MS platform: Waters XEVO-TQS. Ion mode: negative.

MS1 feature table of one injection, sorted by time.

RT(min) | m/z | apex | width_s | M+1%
12.97 | 174.828 | 1.1e6 | 42 | -
12.97 | 119.323 | 8.9e5 | 16 | -
13.02 | 232.828 | 1.6e6 | 18 | -
13.02 | 65.930 | 7.5e5 | 37 | -
13.02 | 178.925 | 7.4e5 | 55 | -
13.02 | 164.905 | 5.4e5 | 21 | -
13.02 | 174.572 | 3.2e5 | 18 | -
13.06 | 117.211 | 1.7e6 | 16 | -
13.06 | 216.887 | 1.4e6 | 63 | -
13.06 | 196.786 | 9.8e5 | 16 | -
13.06 | 336.531 | 7.8e5 | 32 | -
13.06 | 223.097 | 6.8e5 | 21 | -
13.06 | 169.002 | 5.2e5 | 32 | -
13.06 | 216.375 | 4.8e5 | 40 | -
13.06 | 256.833 | 3.7e5 | 21 | -
13.10 | 166.442 | 7.4e5 | 26 | -
13.10 | 118.555 | 7.2e5 | 18 | -
13.10 | 245.055 | 6.7e5 | 21 | -
13.10 | 337.811 | 6.2e5 | 16 | -
13.10 | 114.778 | 4.1e5 | 26 | -
13.15 | 167.018 | 1.4e6 | 16 | -
13.15 | 154.918 | 1.4e6 | 18 | -
13.15 | 155.110 | 1.2e6 | 16 | -
13.15 | 118.683 | 8.3e5 | 32 | -
13.15 | 237.053 | 5.8e5 | 32 | -
13.15 | 386.460 | 3.4e5 | 29 | -
13.19 | 95.316 | 1.9e6 | 18 | -
13.19 | 95.188 | 1.8e6 | 32 | -
13.19 | 94.739 | 1.7e6 | 24 | -
13.19 | 94.483 | 1.3e6 | 26 | -
13.19 | 195.122 | 8.9e5 | 26 | -
13.19 | 141.346 | 7.8e5 | 42 | -
13.19 | 61.704 | 7.4e5 | 26 | -
13.19 | 168.938 | 6.3e5 | 18 | -
13.24 | 167.082 | 1.8e6 | 18 | -
13.24 | 166.890 | 1.7e6 | 18 | -
13.24 | 166.634 | 1.5e6 | 16 | -
13.24 | 141.218 | 1.3e6 | 37 | -
13.24 | 336.723 | 1.1e6 | 61 | -
13.24 | 98.965 | 7.4e5 | 24 | -
13.24 | 197.170 | 5.2e5 | 11 | -
13.24 | 254.913 | 4.9e5 | 42 | -
13.24 | 286.664 | 4.0e5 | 21 | -
13.28 | 173.100 | 3.8e6 | 16 | -
13.28 | 172.971 | 2.8e6 | 13 | -
13.28 | 173.036 | 2.4e6 | 18 | -
13.28 | 94.867 | 2.3e6 | 26 | -
13.28 | 233.084 | 1.8e6 | 24 | -
13.28 | 337.043 | 1.1e6 | 18 | -
13.28 | 232.443 | 5.0e5 | 26 | -
13.28 | 201.267 | 4.6e5 | 29 | -
13.32 | 116.570 | 1.7e6 | 13 | -
13.32 | 196.978 | 1.0e6 | 8 | -
13.32 | 201.139 | 6.8e5 | 50 | -
13.32 | 172.395 | 6.4e5 | 18 | -
13.32 | 154.406 | 5.0e5 | 37 | -
13.32 | 122.204 | 4.9e5 | 16 | -
13.32 | 198.963 | 4.1e5 | 21 | -
13.37 | 116.699 | 2.8e6 | 11 | -
13.37 | 217.144 | 2.3e6 | 13 | -
13.37 | 116.634 | 1.6e6 | 29 | -
13.37 | 194.930 | 1.0e6 | 29 | -
13.37 | 216.439 | 8.7e5 | 40 | -
13.37 | 173.676 | 8.3e5 | 26 | -
13.37 | 217.336 | 7.7e5 | 32 | -
13.37 | 118.747 | 7.1e5 | 55 | -
13.37 | 337.107 | 4.6e5 | 18 | -
13.41 | 141.282 | 1.2e6 | 26 | -
13.41 | 119.003 | 8.2e5 | 29 | -
13.41 | 174.508 | 7.9e5 | 18 | -
13.41 | 194.545 | 7.4e5 | 26 | -
13.41 | 119.067 | 4.5e5 | 16 | -
13.46 | 172.651 | 2.8e6 | 16 | -
13.46 | 172.843 | 2.6e6 | 21 | -
13.46 | 175.276 | 1.2e6 | 21 | -
13.46 | 140.706 | 9.8e5 | 40 | -
13.46 | 62.024 | 8.9e5 | 21 | -
13.46 | 167.338 | 7.3e5 | 61 | -
13.46 | 202.996 | 7.0e5 | 24 | -
13.46 | 96.916 | 6.0e5 | 32 | -
13.46 | 292.810 | 5.9e5 | 13 | -
13.46 | 336.979 | 5.3e5 | 11 | -
13.46 | 154.534 | 5.1e5 | 40 | -
13.46 | 61.896 | 4.9e5 | 42 | -
13.46 | 336.595 | 4.9e5 | 16 | -
13.46 | 255.041 | 4.7e5 | 55 | -
13.50 | 232.635 | 1.6e6 | 13 | -
13.50 | 216.951 | 1.5e6 | 11 | -
13.50 | 58.439 | 1.3e6 | 18 | -
13.50 | 141.090 | 1.0e6 | 29 | -
13.50 | 233.020 | 1.0e6 | 32 | -
13.50 | 196.850 | 1.0e6 | 58 | -
13.50 | 167.274 | 9.4e5 | 53 | -
13.50 | 175.020 | 8.8e5 | 34 | -
13.50 | 156.839 | 8.4e5 | 26 | -
13.50 | 194.674 | 7.3e5 | 26 | -
13.50 | 304.844 | 3.9e5 | 29 | -
13.54 | 217.272 | 1.5e6 | 29 | -
13.54 | 200.883 | 1.5e6 | 26 | -
13.54 | 118.939 | 1.0e6 | 82 | -
